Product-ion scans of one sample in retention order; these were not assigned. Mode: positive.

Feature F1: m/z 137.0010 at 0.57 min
m/z (Th) | Rel. Int.
:--- | :---
77.9117 | 34
77.9843 | 134
78.0478 | 25
85.0192 | 54
86.0037 | 306
86.9062 | 24
86.9928 | 480
88.0010 | 79
88.9672 | 35
95.0089 | 1000
95.1319 | 44
95.9980 | 950
97.0060 | 176
98.0009 | 33
99.0056 | 47
99.9985 | 28
100.9815 | 27
102.9529 | 27
104.0149 | 397
105.0071 | 39
106.9982 | 37
107.9862 | 35
109.9758 | 25
116.0070 | 37
116.9937 | 29
118.0011 | 65
118.9911 | 44
125.0089 | 141

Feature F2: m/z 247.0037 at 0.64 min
m/z (Th) | Rel. Int.
:--- | :---
90.9028 | 62
105.9284 | 24
108.9120 | 31
109.9772 | 34
118.9092 | 28
124.9999 | 156
125.9724 | 87
126.9245 | 32
127.9847 | 74
140.9958 | 331
142.9914 | 69
143.0125 | 419
143.9832 | 395
153.8916 | 122
157.0131 | 33
159.0060 | 1000
161.0234 | 55
168.9160 | 139
168.9898 | 358
171.9034 | 288
171.9774 | 37
174.9816 | 33
178.9665 | 52
182.9731 | 33
186.9275 | 339
187.0005 | 487
189.9134 | 95
204.9382 | 31

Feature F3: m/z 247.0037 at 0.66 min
m/z (Th) | Rel. Int.
:--- | :---
90.9047 | 99
97.0110 | 28
98.9870 | 29
108.9132 | 65
125.0004 | 311
125.9731 | 67
132.0345 | 35
140.9954 | 198
141.9821 | 29
143.0115 | 623
143.0438 | 28
143.1709 | 30
143.9823 | 392
145.9825 | 40
153.8954 | 239
158.9812 | 104
159.0058 | 1000
166.9840 | 36
168.9183 | 313
168.9893 | 456
171.9041 | 192
171.9778 | 65
185.0039 | 43
186.9272 | 464
186.9708 | 71
187.0006 | 674
189.9146 | 167
204.9427 | 34

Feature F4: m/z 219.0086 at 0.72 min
m/z (Th) | Rel. Int.
:--- | :---
78.9963 | 36
79.0233 | 33
80.9899 | 26
88.9897 | 22
97.0043 | 44
99.0051 | 25
120.9826 | 25
122.9889 | 20
123.9834 | 36
125.9188 | 28
125.9706 | 41
134.9785 | 21
137.0711 | 23
138.9998 | 18
139.9940 | 33
140.0132 | 28
140.9954 | 328
141.9855 | 49
142.9751 | 25
143.9317 | 87
143.9832 | 280
158.9538 | 72
159.0064 | 1000
161.9497 | 22
162.0070 | 28
168.9494 | 38
174.9799 | 23
219.0102 | 82

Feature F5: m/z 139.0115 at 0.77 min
m/z (Th) | Rel. Int.
:--- | :---
78.9971 | 425
79.0217 | 49
83.9731 | 36
86.9806 | 21
88.9918 | 104
92.9691 | 20
96.9020 | 22
97.0065 | 1000
97.9778 | 24
99.0000 | 24
100.9952 | 73
104.9536 | 20
104.9690 | 23
104.9952 | 23
106.0072 | 19
107.1393 | 23
108.9895 | 67
109.0077 | 27
118.0150 | 59
119.0114 | 26
120.0239 | 22
120.9868 | 111
121.9965 | 21
122.9689 | 107
123.9751 | 46
124.9882 | 29
126.9774 | 22
136.9279 | 26

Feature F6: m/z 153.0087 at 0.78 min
m/z (Th) | Rel. Int.
:--- | :---
78.9958 | 356
79.0197 | 62
88.9896 | 59
90.9775 | 51
92.9805 | 29
97.0067 | 1000
99.0120 | 36
101.0138 | 131
104.9585 | 33
104.9956 | 105
106.9735 | 30
108.9892 | 78
110.0170 | 68
114.0068 | 25
115.0181 | 67
118.0145 | 80
119.0194 | 56
120.9902 | 34
122.9678 | 94
123.0073 | 81
123.9763 | 48
125.9931 | 24
132.0164 | 66
138.9945 | 83
140.9791 | 174
141.0134 | 105
141.9869 | 95
150.9665 | 69

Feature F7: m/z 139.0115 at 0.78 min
m/z (Th) | Rel. Int.
:--- | :---
70.9781 | 30
71.9438 | 45
77.9859 | 45
78.9649 | 40
78.9961 | 595
79.0203 | 208
80.9898 | 26
88.9903 | 133
89.0395 | 33
90.9760 | 76
92.9827 | 65
94.9722 | 27
97.0073 | 1000
99.0051 | 38
103.9497 | 38
104.0088 | 88
104.9584 | 138
106.0083 | 59
108.9700 | 38
108.9874 | 43
109.0093 | 74
118.0179 | 61
120.9937 | 37
122.9702 | 214
123.9757 | 93
125.9654 | 55
127.9542 | 30
136.9652 | 52

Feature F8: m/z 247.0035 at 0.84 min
m/z (Th) | Rel. Int.
:--- | :---
79.0192 | 36
90.9026 | 56
91.8853 | 26
97.0048 | 42
100.9422 | 29
107.0314 | 30
107.9792 | 33
108.9108 | 62
118.9102 | 27
125.0008 | 210
125.9692 | 51
125.9941 | 32
127.9878 | 61
140.9958 | 168
142.9755 | 51
143.0108 | 502
143.9819 | 215
153.8942 | 73
157.0164 | 28
159.0054 | 1000
168.9181 | 191
168.9912 | 251
171.9035 | 528
176.9697 | 37
186.9270 | 705
187.0011 | 470
188.9215 | 44
189.9175 | 150

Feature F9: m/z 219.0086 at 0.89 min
m/z (Th) | Rel. Int.
:--- | :---
79.0089 | 35
79.0224 | 39
97.0044 | 98
99.0031 | 171
119.9987 | 34
125.9715 | 69
140.9948 | 104
142.9760 | 68
143.9346 | 103
143.9827 | 532
145.9810 | 23
150.9485 | 36
155.9755 | 27
157.0127 | 82
158.9519 | 155
159.0063 | 1000
160.0058 | 46
161.9890 | 61
163.8282 | 18
168.9441 | 40
170.9987 | 28
193.9637 | 31
200.9991 | 36
201.9982 | 26
209.0032 | 27
219.0089 | 137

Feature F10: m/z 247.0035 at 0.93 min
m/z (Th) | Rel. Int.
:--- | :---
90.9013 | 80
97.0057 | 39
99.0003 | 37
109.9749 | 22
118.9078 | 32
124.9609 | 39
125.0010 | 193
127.9945 | 33
130.9734 | 28
140.9960 | 298
141.9910 | 33
143.0097 | 420
143.9831 | 99
153.8929 | 182
159.0059 | 1000
166.9940 | 36
168.9152 | 236
168.9898 | 214
170.8139 | 25
171.9032 | 233
171.9710 | 32
176.9604 | 26
186.8487 | 28
186.9272 | 321
187.0014 | 437
187.9359 | 87
189.9124 | 104
212.9127 | 27

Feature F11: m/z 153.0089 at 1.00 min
m/z (Th) | Rel. Int.
:--- | :---
72.9369 | 81
78.9962 | 830
79.0200 | 161
80.9987 | 78
88.9930 | 61
92.9975 | 42
96.9869 | 41
97.0072 | 1000
100.0061 | 52
101.0122 | 446
104.9945 | 84
108.9907 | 101
109.0109 | 175
110.0170 | 243
115.0170 | 61
118.0135 | 109
120.9283 | 44
122.9702 | 175
123.0076 | 286
124.0020 | 45
127.0007 | 45
132.0143 | 148
138.9628 | 57
138.9990 | 218
140.9781 | 390
141.0154 | 146
141.9890 | 68
150.9553 | 69

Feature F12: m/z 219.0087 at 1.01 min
m/z (Th) | Rel. Int.
:--- | :---
78.9969 | 113
87.9274 | 41
88.9968 | 34
97.0082 | 49
99.0028 | 79
109.0018 | 57
119.9321 | 14
122.9847 | 26
125.9720 | 39
134.9538 | 56
138.9993 | 29
140.9962 | 109
142.9190 | 41
142.9758 | 26
143.8877 | 39
143.9831 | 418
144.9838 | 32
150.9991 | 38
158.9498 | 51
159.0072 | 1000
159.9605 | 44
160.9785 | 30
163.9901 | 53
184.9855 | 31
219.0102 | 88

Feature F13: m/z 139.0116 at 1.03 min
m/z (Th) | Rel. Int.
:--- | :---
78.9960 | 468
79.0209 | 195
88.9919 | 106
90.9788 | 26
91.9221 | 26
97.0071 | 1000
99.0036 | 68
101.9881 | 37
102.9960 | 31
108.0077 | 19
108.9887 | 26
109.0099 | 156
109.9610 | 30
115.0139 | 28
122.9305 | 66
122.9691 | 84
123.9767 | 79
124.9650 | 26
127.0017 | 43
127.9752 | 38

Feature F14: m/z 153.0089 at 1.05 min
m/z (Th) | Rel. Int.
:--- | :---
78.9957 | 440
79.0199 | 124
88.9641 | 76
90.9783 | 77
97.0058 | 1000
101.0150 | 224
104.9939 | 114
108.9911 | 110
109.0086 | 188
109.9881 | 48
110.0171 | 293
112.0080 | 39
114.0033 | 48
118.0161 | 43
120.9895 | 77
122.9662 | 100
123.0075 | 102
123.9777 | 50
124.9852 | 41
127.0030 | 58
132.0121 | 67
138.9976 | 102
140.0085 | 73
140.9794 | 164
141.0151 | 282
141.9860 | 148
143.0190 | 40
150.9684 | 50

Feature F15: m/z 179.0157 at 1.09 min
m/z (Th) | Rel. Int.
:--- | :---
79.0206 | 62
88.0004 | 70
92.0569 | 91
95.0114 | 38
96.9864 | 29
97.0069 | 45
98.9896 | 52
98.9997 | 53
101.0019 | 1000
110.0110 | 80
119.0180 | 25
122.9692 | 28
124.9636 | 30
131.9924 | 25
132.1065 | 28
134.9562 | 99
138.9674 | 43
140.0096 | 285
140.9885 | 80
141.9812 | 37
142.9732 | 247
143.9838 | 27
149.0030 | 88
150.9516 | 49
159.0060 | 759
173.0224 | 34
174.9853 | 165
177.0049 | 34

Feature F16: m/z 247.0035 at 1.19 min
m/z (Th) | Rel. Int.
:--- | :---
90.9031 | 176
97.0071 | 57
105.0452 | 53
108.9134 | 49
109.9760 | 80
124.9799 | 48
125.0002 | 315
125.9710 | 83
126.9986 | 85
137.9108 | 37
140.9936 | 332
143.0108 | 709
143.9822 | 239
153.8950 | 225
153.9668 | 36
157.0140 | 38
158.9855 | 61
159.0076 | 1000
166.9964 | 70
168.9165 | 154
168.9920 | 263
171.9037 | 475
184.9790 | 37
185.0091 | 46
186.9253 | 364
187.0009 | 754
189.9149 | 211
204.9328 | 83

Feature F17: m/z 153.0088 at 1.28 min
m/z (Th) | Rel. Int.
:--- | :---
74.9303 | 71
78.9958 | 744
79.0183 | 80
88.9915 | 61
90.9788 | 83
96.9801 | 79
97.0060 | 1000
99.0077 | 66
101.0140 | 309
102.9993 | 51
104.9947 | 197
106.9732 | 54
107.9819 | 59
108.9908 | 130
109.0081 | 105
110.0187 | 607
118.0162 | 106
120.0216 | 54
122.9671 | 97
123.0075 | 306
123.9773 | 102
126.9999 | 61
132.0169 | 87
138.9985 | 200
140.9796 | 286
141.0145 | 286
141.9859 | 196
150.9625 | 84

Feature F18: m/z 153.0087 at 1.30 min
m/z (Th) | Rel. Int.
:--- | :---
78.9971 | 981
79.0220 | 304
90.9747 | 78
97.0067 | 1000
100.9961 | 94
101.0129 | 231
104.9546 | 67
104.9950 | 146
105.9662 | 75
108.9576 | 144
108.9899 | 212
110.0168 | 365
111.0264 | 81
118.0160 | 126
120.9353 | 61
120.9943 | 83
122.9685 | 327
123.0084 | 279
123.9821 | 59
124.9835 | 126
132.0144 | 199
132.9274 | 82
138.9619 | 54
138.9987 | 120
140.9753 | 385
141.0165 | 396
141.9883 | 338
150.9617 | 79

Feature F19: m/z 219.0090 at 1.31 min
m/z (Th) | Rel. Int.
:--- | :---
78.9956 | 102
80.9963 | 33
84.9583 | 19
90.9463 | 29
92.9726 | 21
97.0076 | 41
98.9510 | 42
103.9912 | 15
107.9639 | 30
122.9878 | 30
125.9493 | 20
133.9538 | 28
134.9533 | 142
138.9521 | 18
138.9954 | 19
140.9970 | 105
143.9847 | 462
145.9764 | 45
149.0016 | 32
150.9462 | 23
158.9613 | 44
159.0070 | 1000
161.9973 | 22
175.9881 | 25
200.9991 | 18
203.9863 | 37

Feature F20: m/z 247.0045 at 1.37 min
m/z (Th) | Rel. Int.
:--- | :---
78.9998 | 78
90.8788 | 47
90.9042 | 224
97.0077 | 86
99.0017 | 43
109.9604 | 56
117.9699 | 39
122.9937 | 45
124.9982 | 169
125.9724 | 188
126.9253 | 193
137.0408 | 48
140.9941 | 142
143.0112 | 911
143.9536 | 43
143.9827 | 462
150.9693 | 63
151.9778 | 54
153.8937 | 237
159.0062 | 1000
166.0343 | 75
168.9189 | 305
168.9918 | 574
171.9029 | 284
186.9275 | 579
187.0011 | 815
189.9158 | 232
204.9400 | 144

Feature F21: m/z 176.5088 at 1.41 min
m/z (Th) | Rel. Int.
:--- | :---
76.9977 | 76
77.9899 | 40
86.0028 | 258
86.9924 | 96
87.9973 | 17
91.0523 | 14
95.0084 | 1000
96.0022 | 124
97.0047 | 28
97.9936 | 12
98.9991 | 11
104.0134 | 461
105.0119 | 35
107.0001 | 30
107.9866 | 14
108.9931 | 11
109.9876 | 11
116.0053 | 204
116.9998 | 11
117.9987 | 34
118.9903 | 14
125.0108 | 86
126.0070 | 11
137.0038 | 12
146.0072 | 86

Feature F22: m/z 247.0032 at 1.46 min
m/z (Th) | Rel. Int.
:--- | :---
90.9004 | 146
97.0072 | 108
106.9903 | 55
109.9798 | 38
123.9366 | 41
124.0806 | 48
125.0011 | 352
126.9217 | 58
127.9847 | 91
140.9977 | 179
141.9846 | 46
142.9551 | 39
143.0117 | 381
143.9822 | 544
149.0679 | 55
153.8939 | 162
159.0047 | 1000
161.9941 | 85
166.9951 | 45
167.9145 | 42
168.9153 | 235
168.9888 | 310
171.9035 | 349
173.8976 | 105
184.9681 | 58
186.9281 | 483
187.0016 | 610
189.9150 | 163

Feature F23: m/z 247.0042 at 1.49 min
m/z (Th) | Rel. Int.
:--- | :---
90.9010 | 66
97.0060 | 66
99.0030 | 83
105.0439 | 40
108.9154 | 85
122.0218 | 42
124.9998 | 111
125.9706 | 126
140.9936 | 63
141.0168 | 73
143.0118 | 469
143.9838 | 344
144.0241 | 41
153.8943 | 250
157.0114 | 122
159.0070 | 1000
168.9174 | 110
168.9895 | 306
171.9039 | 345
171.9512 | 52
185.0041 | 63
186.9283 | 422
187.0010 | 660
187.9314 | 64
188.9121 | 62
189.9057 | 97
204.9372 | 42
236.9761 | 50

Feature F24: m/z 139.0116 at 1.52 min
m/z (Th) | Rel. Int.
:--- | :---
78.9966 | 181
79.0193 | 57
87.9061 | 45
88.9932 | 41
89.9730 | 24
92.9877 | 46
93.9865 | 36
95.0079 | 18
97.0071 | 1000
100.9990 | 50
108.9902 | 19
109.0092 | 32
115.0142 | 33
116.0046 | 30
118.0165 | 49
120.0222 | 38
120.9824 | 42
122.9674 | 138
123.9757 | 99
126.9969 | 22
135.9463 | 28

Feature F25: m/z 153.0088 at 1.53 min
m/z (Th) | Rel. Int.
:--- | :---
74.9273 | 49
78.9954 | 413
79.0213 | 159
88.9521 | 41
88.9907 | 65
90.9788 | 112
92.0072 | 39
97.0074 | 1000
97.1115 | 38
98.9632 | 39
101.0126 | 169
104.9956 | 258
105.9979 | 42
106.9709 | 71
108.9882 | 161
109.0117 | 130
110.0175 | 168
115.0192 | 87
118.0160 | 161
122.9713 | 84
123.0068 | 266
134.9669 | 38
139.0006 | 70
140.9778 | 63
141.0168 | 167
141.9358 | 42
141.9881 | 118
143.9577 | 59

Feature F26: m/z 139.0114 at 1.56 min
m/z (Th) | Rel. Int.
:--- | :---
78.9951 | 140
79.9844 | 42
86.9945 | 50
87.9977 | 78
88.9622 | 22
90.9792 | 66
97.0073 | 1000
101.0105 | 79
102.9986 | 90
104.9581 | 209
105.0922 | 20
106.9759 | 43
108.9731 | 69
118.0128 | 55
122.9632 | 78
123.9764 | 28
124.9638 | 28

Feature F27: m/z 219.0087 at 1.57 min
m/z (Th) | Rel. Int.
:--- | :---
79.0209 | 64
90.9455 | 35
92.9773 | 58
97.0055 | 95
99.0025 | 160
101.0057 | 39
110.9854 | 38
119.9317 | 65
122.9829 | 106
123.9752 | 26
125.9750 | 105
140.9962 | 329
142.9633 | 28
143.9265 | 120
143.9813 | 630
153.9262 | 35
157.0101 | 74
158.9536 | 111
159.0063 | 1000
161.0918 | 33
178.9440 | 46
185.9693 | 26
204.9934 | 37

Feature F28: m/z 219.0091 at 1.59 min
m/z (Th) | Rel. Int.
:--- | :---
97.0053 | 169
99.0027 | 260
106.0106 | 70
108.9913 | 40
122.9877 | 88
124.9908 | 64
125.9719 | 104
127.9482 | 48
134.9480 | 28
140.0548 | 33
140.9942 | 358
141.9885 | 134
143.9242 | 51
143.9819 | 464
150.9513 | 36
150.9884 | 27
156.9769 | 41
158.0610 | 37
158.9366 | 30
158.9537 | 81
159.0066 | 1000
168.9481 | 30
175.0837 | 45
177.0208 | 57
178.9486 | 41
201.0026 | 54
214.9305 | 42
219.0103 | 270

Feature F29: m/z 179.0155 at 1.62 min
m/z (Th) | Rel. Int.
:--- | :---
70.9548 | 53
79.0247 | 134
89.9972 | 64
90.9472 | 59
91.0537 | 345
92.0565 | 179
97.0048 | 157
101.0032 | 753
104.9526 | 55
109.9705 | 55
110.0079 | 180
119.9922 | 53
120.0513 | 75
120.9371 | 87
124.9631 | 323
131.9962 | 48
138.9638 | 58
140.0108 | 798
140.9943 | 163
142.9739 | 537
143.9845 | 66
144.9915 | 52
152.9630 | 69
156.9750 | 102
157.9746 | 75
159.0065 | 1000
160.0139 | 70
174.9760 | 54

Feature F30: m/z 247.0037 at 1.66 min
m/z (Th) | Rel. Int.
:--- | :---
90.9031 | 151
99.0017 | 38
108.9143 | 74
117.0126 | 23
125.0019 | 268
125.9644 | 22
127.0347 | 22
140.9958 | 86
141.0173 | 60
143.0110 | 509
143.9817 | 330
149.1277 | 29
153.8923 | 199
159.0061 | 1000
160.0089 | 48
161.9927 | 26
165.0903 | 28
168.9190 | 263
168.9898 | 248
171.8254 | 29
171.9044 | 376
171.9781 | 35
172.9104 | 45
177.0177 | 33
185.0049 | 27
186.9257 | 486
187.0015 | 569
189.9144 | 132

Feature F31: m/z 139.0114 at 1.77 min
m/z (Th) | Rel. Int.
:--- | :---
76.0103 | 32
76.9634 | 21
78.9815 | 66
78.9979 | 230
79.0201 | 228
80.9901 | 48
82.9777 | 19
90.9809 | 39
92.9643 | 52
94.9721 | 33
95.9983 | 79
97.0075 | 1000
100.9909 | 28
101.9854 | 40
104.0120 | 75
104.9570 | 106
108.9956 | 50
109.0115 | 78
109.8937 | 37
109.9893 | 21
115.0133 | 47
116.0031 | 79
117.0081 | 28
118.0183 | 93
120.9776 | 21
122.9346 | 20
122.9652 | 26
134.9841 | 41

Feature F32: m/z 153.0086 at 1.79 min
m/z (Th) | Rel. Int.
:--- | :---
78.9967 | 358
79.0178 | 49
88.9934 | 56
90.9798 | 54
91.0018 | 31
97.0070 | 1000
100.0037 | 61
101.0124 | 177
101.0352 | 34
104.9925 | 174
107.0178 | 36
108.9863 | 47
109.0097 | 32
110.0161 | 197
118.0156 | 141
120.9893 | 32
122.9688 | 205
123.0068 | 78
125.9945 | 34
127.0038 | 63
132.0143 | 63
134.9194 | 35
139.0007 | 178
140.9811 | 252
141.0169 | 212
141.9855 | 197
142.9942 | 102
150.9636 | 36

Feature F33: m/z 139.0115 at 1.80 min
m/z (Th) | Rel. Int.
:--- | :---
76.9639 | 65
78.9973 | 122
79.0204 | 419
86.9924 | 126
87.9509 | 28
88.9928 | 108
91.9825 | 74
95.0087 | 40
95.9967 | 194
96.9747 | 47
97.0068 | 1000
99.0018 | 55
100.0761 | 39
101.0010 | 66
104.0132 | 43
105.9634 | 51
106.0431 | 39
107.0042 | 39
109.0085 | 105
115.0173 | 30
118.9829 | 34
122.9686 | 102
123.9814 | 73
124.9618 | 36
124.9846 | 53
127.0021 | 37
131.0014 | 82

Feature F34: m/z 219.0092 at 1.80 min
m/z (Th) | Rel. Int.
:--- | :---
96.8969 | 38
99.0027 | 33
110.9841 | 45
122.9827 | 105
123.0594 | 31
125.9763 | 85
129.0084 | 41
134.9461 | 72
137.9399 | 35
140.9975 | 217
143.0127 | 31
143.9305 | 106
143.9827 | 554
145.0747 | 41
146.0616 | 37
148.9968 | 61
152.9651 | 98
157.0125 | 116
158.9548 | 243
159.0063 | 1000
161.0013 | 66
163.9736 | 40
164.9617 | 37
178.9187 | 43
196.9308 | 51
201.0020 | 32
203.0811 | 50
219.0110 | 175

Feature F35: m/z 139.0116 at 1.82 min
m/z (Th) | Rel. Int.
:--- | :---
78.9968 | 329
79.0187 | 112
79.9814 | 64
86.0043 | 56
86.9733 | 35
88.9501 | 47
88.9954 | 75
90.9802 | 84
97.0079 | 1000
99.0060 | 71
101.9981 | 42
104.9667 | 34
105.9646 | 32
106.9784 | 63
108.9753 | 30
118.9845 | 63
119.0138 | 48
120.9921 | 25
122.9692 | 183
123.9713 | 174
124.9821 | 31
125.9592 | 163
134.9178 | 25

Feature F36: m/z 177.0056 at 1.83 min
m/z (Th) | Rel. Int.
:--- | :---
76.9985 | 33
79.0188 | 50
86.0022 | 243
86.9978 | 139
87.9982 | 104
91.0535 | 96
95.0086 | 1000
96.0064 | 344
97.0020 | 125
97.9937 | 27
99.9863 | 18
102.9517 | 29
104.0135 | 434
105.0106 | 88
106.9994 | 23
107.9910 | 25
108.9952 | 38
116.0057 | 192
116.9632 | 27
117.0030 | 206
117.9984 | 106
125.0105 | 130
126.0082 | 119
146.0066 | 82
147.0047 | 99
148.0022 | 18
156.9806 | 26
174.9845 | 37

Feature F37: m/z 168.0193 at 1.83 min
m/z (Th) | Rel. Int.
:--- | :---
70.9998 | 73
79.0004 | 210
87.0165 | 255
90.9979 | 89
92.9858 | 127
93.0222 | 79
99.0135 | 93
100.0010 | 806
101.0044 | 451
101.9986 | 808
102.0320 | 69
103.0062 | 99
103.9793 | 76
108.0160 | 1000
109.0077 | 853
109.9974 | 181
110.9943 | 209
117.0216 | 135
118.0233 | 81
118.9976 | 89
120.9789 | 231
124.0068 | 99
129.0136 | 90
137.0126 | 142
138.0202 | 201
138.9857 | 77
139.9231 | 80
139.9947 | 107

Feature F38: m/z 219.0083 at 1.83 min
m/z (Th) | Rel. Int.
:--- | :---
80.9920 | 23
90.9522 | 41
97.0055 | 62
99.0024 | 167
107.9739 | 25
108.9576 | 34
117.0135 | 30
120.9342 | 28
120.9873 | 30
122.9854 | 61
125.9660 | 49
130.9707 | 41
134.9532 | 27
138.9310 | 23
139.0733 | 30
140.9222 | 27
140.9950 | 128
143.9824 | 506
144.0131 | 34
146.1105 | 24
152.9660 | 32
158.9541 | 199
159.0067 | 1000
161.9941 | 35
182.0153 | 29
199.9321 | 24
200.9990 | 25
219.0076 | 61

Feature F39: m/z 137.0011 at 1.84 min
m/z (Th) | Rel. Int.
:--- | :---
72.9443 | 39
77.9851 | 215
78.0139 | 52
79.0218 | 79
86.0026 | 387
86.9926 | 849
87.9295 | 31
88.0000 | 115
88.0451 | 39
93.9638 | 48
95.0088 | 1000
95.9989 | 876
97.0020 | 160
102.9542 | 32
104.0144 | 898
106.9982 | 47
108.0078 | 49
116.0034 | 228
117.0081 | 71
117.9446 | 37

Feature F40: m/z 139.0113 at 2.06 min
m/z (Th) | Rel. Int.
:--- | :---
69.9863 | 43
77.0168 | 58
78.0129 | 48
78.9965 | 390
79.0202 | 48
80.9942 | 139
88.9898 | 117
90.9804 | 27
95.0111 | 42
95.9982 | 97
97.0057 | 1000
100.9780 | 52
100.9990 | 38
103.0545 | 67
104.9560 | 46
106.0101 | 60
108.9896 | 35
109.0070 | 52
109.9684 | 75
117.0020 | 48
118.0161 | 104
120.9906 | 25
122.9656 | 149
124.9866 | 85
126.9875 | 114

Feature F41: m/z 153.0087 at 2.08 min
m/z (Th) | Rel. Int.
:--- | :---
72.9361 | 63
78.9961 | 575
79.0198 | 206
79.0383 | 47
88.9886 | 96
92.0078 | 59
95.0067 | 57
97.0070 | 1000
101.0131 | 222
104.9596 | 85
104.9949 | 222
106.9740 | 71
108.9893 | 95
109.0118 | 197
110.0203 | 127
110.9888 | 56
114.0004 | 55
115.0183 | 82
118.0160 | 166
118.9814 | 43
119.9827 | 54
122.9707 | 177
123.0070 | 385
135.9603 | 63
140.9799 | 179
141.0159 | 317
141.9886 | 373
142.9882 | 64

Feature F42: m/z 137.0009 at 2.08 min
m/z (Th) | Rel. Int.
:--- | :---
70.9769 | 29
77.0023 | 84
77.9882 | 185
78.9692 | 33
79.9877 | 47
80.0111 | 32
86.0025 | 191
86.9915 | 716
87.9917 | 62
92.0536 | 68
94.9278 | 30
94.9562 | 28
94.9848 | 40
95.0091 | 1000
95.9984 | 538
97.0059 | 99
99.9997 | 32
104.0138 | 856
106.0094 | 34
107.0184 | 42
108.0080 | 36
113.0189 | 33
115.9880 | 39
116.0108 | 99
116.9875 | 33
117.0020 | 36
118.9477 | 48
124.9657 | 27

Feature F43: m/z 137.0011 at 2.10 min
m/z (Th) | Rel. Int.
:--- | :---
74.9745 | 54
76.9954 | 164
77.9880 | 267
78.8975 | 37
78.9749 | 49
86.0011 | 398
86.9919 | 748
87.9280 | 85
87.9958 | 36
92.0482 | 49
95.0091 | 1000
95.9984 | 487
104.0135 | 629
104.9997 | 66
106.9993 | 65
116.0048 | 390
116.9693 | 24
118.9045 | 27
118.9499 | 20
125.0092 | 160
134.9804 | 64

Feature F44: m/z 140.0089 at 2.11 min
m/z (Th) | Rel. Int.
:--- | :---
78.9951 | 367
80.9892 | 96
90.9784 | 47
97.0060 | 1000
99.0017 | 532
104.9564 | 25
108.9707 | 41
110.0060 | 118
116.9983 | 64
117.0120 | 89
119.0131 | 79
120.0220 | 51
122.0974 | 34
124.9651 | 88
125.9702 | 95
132.9987 | 70
140.0075 | 127

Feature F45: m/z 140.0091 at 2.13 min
m/z (Th) | Rel. Int.
:--- | :---
78.9586 | 87
78.9941 | 427
79.0199 | 273
80.9944 | 148
90.9899 | 110
97.0063 | 1000
97.9922 | 102
99.0024 | 884
101.9799 | 42
103.9525 | 87
108.9896 | 65
109.9776 | 172
110.0091 | 106
115.0142 | 81
117.0140 | 346
119.0130 | 92
119.8429 | 45
122.9517 | 73
124.9530 | 66
125.9676 | 84
126.9970 | 146
132.0017 | 99
137.9440 | 58

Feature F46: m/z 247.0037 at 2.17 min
m/z (Th) | Rel. Int.
:--- | :---
78.9946 | 70
79.0169 | 65
90.9026 | 71
97.0091 | 29
99.0018 | 68
108.9134 | 33
124.9999 | 232
125.9713 | 33
140.9969 | 184
143.0121 | 320
143.9826 | 270
144.9788 | 35
146.9135 | 39
150.1147 | 39
153.8942 | 215
159.0074 | 1000
166.9953 | 49
168.9166 | 179
168.9641 | 54
168.9910 | 236
169.9053 | 37
171.9021 | 610
176.9751 | 41
179.2088 | 44
186.9290 | 511
187.0013 | 517
189.9146 | 203
204.9378 | 44

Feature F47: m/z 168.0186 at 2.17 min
m/z (Th) | Rel. Int.
:--- | :---
79.0126 | 40
87.0199 | 187
87.9117 | 39
88.0090 | 77
90.9948 | 110
91.9902 | 86
92.9925 | 242
95.0076 | 37
96.0246 | 97
97.0050 | 38
99.0110 | 61
100.0004 | 664
101.0009 | 174
101.9981 | 666
102.9837 | 42
108.0165 | 1000
109.0059 | 514
110.0089 | 115
111.0029 | 174
120.9416 | 52
120.9797 | 164
125.0572 | 70
133.9886 | 87
134.9228 | 90
134.9570 | 53
138.0168 | 331
138.9905 | 103
139.9988 | 79

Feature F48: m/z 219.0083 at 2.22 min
m/z (Th) | Rel. Int.
:--- | :---
71.9821 | 42
81.9787 | 55
88.9941 | 60
97.0050 | 91
105.0426 | 40
108.9888 | 34
110.9849 | 180
113.9885 | 43
117.0177 | 51
120.9800 | 52
125.9559 | 47
125.9746 | 82
127.9730 | 63
138.9941 | 41
140.9942 | 69
143.9291 | 76
143.9812 | 402
144.0910 | 34
144.1241 | 34
145.9728 | 35
147.0556 | 74
150.0339 | 42
158.9552 | 164
159.0072 | 1000
162.9719 | 33
176.9656 | 41
200.9944 | 73
219.0118 | 195

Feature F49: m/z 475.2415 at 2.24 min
m/z (Th) | Rel. Int.
:--- | :---
70.0637 | 250
116.0706 | 255
117.0735 | 26
184.0760 | 32
191.0559 | 28
201.1524 | 70
214.0863 | 32
215.0535 | 38
230.0799 | 106
231.0848 | 44
233.1437 | 48
240.0706 | 26
242.0828 | 24
243.0903 | 25
244.0971 | 93
258.0790 | 56
258.1485 | 58
260.0841 | 38
273.1748 | 30
276.0818 | 29
289.1662 | 27
300.1583 | 201
301.1638 | 24
328.1551 | 214
342.1674 | 70
360.1803 | 1000
361.1889 | 90
475.2430 | 570

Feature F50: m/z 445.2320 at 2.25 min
m/z (Th) | Rel. Int.
:--- | :---
74.0888 | 31
83.0527 | 38
84.0792 | 1000
85.0826 | 63
130.0859 | 188
140.0848 | 27
145.0868 | 37
159.0050 | 46
181.0381 | 31
186.0611 | 29
187.0630 | 44
189.0549 | 27
199.0739 | 31
200.0747 | 29
201.1523 | 43
202.0562 | 56
228.0651 | 92
233.1390 | 42
245.1952 | 27
256.0452 | 27
258.0733 | 34
316.1538 | 393
317.1574 | 102
318.1741 | 59
347.1226 | 28
360.1798 | 38
375.2045 | 27
445.2372 | 761

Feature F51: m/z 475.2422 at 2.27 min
m/z (Th) | Rel. Int.
:--- | :---
70.0634 | 250
116.0707 | 172
117.0768 | 17
186.0531 | 17
190.0480 | 36
201.1538 | 61
217.0541 | 17
228.0953 | 30
229.1450 | 21
230.0802 | 86
243.0894 | 48
255.1373 | 18
256.0984 | 30
258.1446 | 59
284.1650 | 93
300.1606 | 158
301.1624 | 31
316.1599 | 17
316.2126 | 17
317.0813 | 16
319.1757 | 17
328.1538 | 172
329.1614 | 20
337.2080 | 19
342.1663 | 27
360.1809 | 1000
361.1850 | 162
475.2467 | 443

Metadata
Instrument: Maxis II HD Bruker q-TOF
Run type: standard
Study: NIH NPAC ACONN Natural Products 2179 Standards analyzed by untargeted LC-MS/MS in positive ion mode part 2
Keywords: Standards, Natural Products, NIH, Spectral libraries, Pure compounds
